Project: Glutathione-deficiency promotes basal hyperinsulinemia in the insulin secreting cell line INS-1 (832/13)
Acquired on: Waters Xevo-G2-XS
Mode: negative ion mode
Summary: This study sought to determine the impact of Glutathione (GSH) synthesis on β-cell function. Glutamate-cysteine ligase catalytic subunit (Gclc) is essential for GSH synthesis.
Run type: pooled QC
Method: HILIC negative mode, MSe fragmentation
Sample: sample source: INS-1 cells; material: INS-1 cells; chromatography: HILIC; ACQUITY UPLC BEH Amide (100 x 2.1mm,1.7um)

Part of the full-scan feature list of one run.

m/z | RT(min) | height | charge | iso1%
510.236 | 3.04 | 1.1e4 | - | -
241.964 | 3.04 | 8.0e3 | - | -
310.093 | 3.04 | 7.7e3 | - | -
866.568 | 3.04 | 7.0e3 | - | -
993.523 | 3.04 | 6.3e3 | 1 | 49
849.548 | 3.04 | 3.6e3 | - | -
369.978 | 3.04 | 2.9e3 | - | -
524.278 | 3.06 | 6.8e4 | - | -
450.261 | 3.06 | 4.1e4 | 1 | 24
834.822 | 3.06 | 2.9e4 | - | -
332.063 | 3.06 | 7.5e3 | - | -
406.901 | 3.06 | 7.4e3 | - | -
345.940 | 3.06 | 5.2e3 | - | -
865.577 | 3.06 | 5.2e3 | - | -
1037.545 | 3.06 | 3.1e3 | - | -
321.217 | 3.06 | 3.0e3 | - | -
655.261 | 3.06 | 3.0e3 | - | -
140.256 | 3.07 | 5.9e4 | - | -
95.934 | 3.07 | 5.5e4 | - | -
197.956 | 3.07 | 3.7e4 | - | -
839.562 | 3.07 | 2.5e4 | 1 | 30
304.954 | 3.07 | 2.3e4 | - | -
296.100 | 3.07 | 1.6e4 | - | -
301.932 | 3.07 | 1.6e4 | - | -
140.768 | 3.07 | 1.1e4 | - | -
96.940 | 3.07 | 8.2e3 | - | -
346.934 | 3.07 | 7.8e3 | - | -
318.932 | 3.07 | 7.2e3 | - | -
892.480 | 3.07 | 7.1e3 | - | -
295.111 | 3.07 | 5.7e3 | - | -
313.906 | 3.07 | 5.5e3 | - | -
405.905 | 3.07 | 5.3e3 | - | -
208.065 | 3.07 | 4.6e3 | - | -
97.928 | 3.07 | 4.6e3 | - | -
850.545 | 3.07 | 4.3e3 | - | -
804.480 | 3.07 | 3.6e3 | - | -
371.244 | 3.07 | 3.5e3 | - | -
877.565 | 3.07 | 3.3e3 | - | -
167.106 | 3.07 | 2.8e3 | - | -
243.962 | 3.07 | 2.7e3 | - | -
450.910 | 3.07 | 2.2e3 | - | -
812.545 | 3.09 | 3.8e4 | 1 | 31
895.567 | 3.09 | 3.5e4 | 1 | 45
258.056 | 3.09 | 2.5e4 | - | -
224.067 | 3.09 | 2.4e4 | - | -
356.916 | 3.09 | 7.5e3 | - | -
821.520 | 3.09 | 7.2e3 | - | -
438.297 | 3.09 | 4.9e3 | - | -
387.164 | 3.09 | 4.7e3 | - | -
370.971 | 3.09 | 4.4e3 | - | -
796.526 | 3.09 | 4.2e3 | - | -
403.945 | 3.09 | 4.1e3 | - | -
355.920 | 3.09 | 3.8e3 | - | -
365.015 | 3.09 | 3.7e3 | - | -
361.900 | 3.09 | 2.3e3 | - | -
937.579 | 3.11 | 1.6e4 | - | -
935.568 | 3.11 | 1.5e4 | - | -
316.167 | 3.11 | 5.5e3 | - | -
221.994 | 3.11 | 4.9e3 | - | -
325.967 | 3.11 | 2.8e3 | - | -
285.127 | 3.13 | 6.8e4 | 1 | 10
843.540 | 3.13 | 4.9e4 | 1 | 48
872.543 | 3.13 | 3.6e4 | 1 | 56
786.527 | 3.13 | 2.5e4 | 1 | 46
943.500 | 3.13 | 2.4e4 | 1 | 51
758.497 | 3.13 | 2.0e4 | 1 | 43
989.526 | 3.13 | 1.9e4 | - | -
941.493 | 3.13 | 1.4e4 | 1 | 53
979.468 | 3.13 | 1.4e4 | 1 | 59
987.509 | 3.13 | 1.2e4 | 1 | 72
981.479 | 3.13 | 1.1e4 | - | -
235.074 | 3.13 | 8.3e3 | - | -
189.033 | 3.13 | 8.3e3 | - | -
263.139 | 3.13 | 6.6e3 | - | -
842.532 | 3.13 | 5.2e3 | - | -
192.066 | 3.13 | 4.3e3 | - | -
424.247 | 3.13 | 3.6e3 | - | -
793.496 | 3.13 | 3.3e3 | - | -
345.083 | 3.13 | 3.0e3 | - | -
700.498 | 3.13 | 2.4e3 | - | -
760.515 | 3.14 | 2.0e4 | 1 | 39
915.473 | 3.14 | 1.6e4 | 1 | 58
732.483 | 3.14 | 1.0e4 | 1 | 43
961.496 | 3.14 | 9.9e3 | 1 | 60
953.447 | 3.14 | 7.1e3 | - | -
977.469 | 3.14 | 5.3e3 | - | -
333.223 | 3.14 | 4.6e3 | - | -
952.449 | 3.14 | 4.2e3 | - | -
918.475 | 3.14 | 4.2e3 | - | -
546.212 | 3.14 | 2.5e3 | - | -
518.296 | 3.16 | 1.2e4 | 1 | 29
919.492 | 3.16 | 3.8e3 | - | -
1120.659 | 3.16 | 3.8e3 | - | -
302.929 | 3.18 | 3.3e4 | - | -
254.209 | 3.18 | 2.8e4 | - | -
398.265 | 3.18 | 2.3e4 | - | -
847.538 | 3.18 | 1.2e4 | - | -
819.513 | 3.18 | 8.6e3 | - | -
253.204 | 3.18 | 7.5e3 | - | -
894.485 | 3.18 | 5.4e3 | - | -
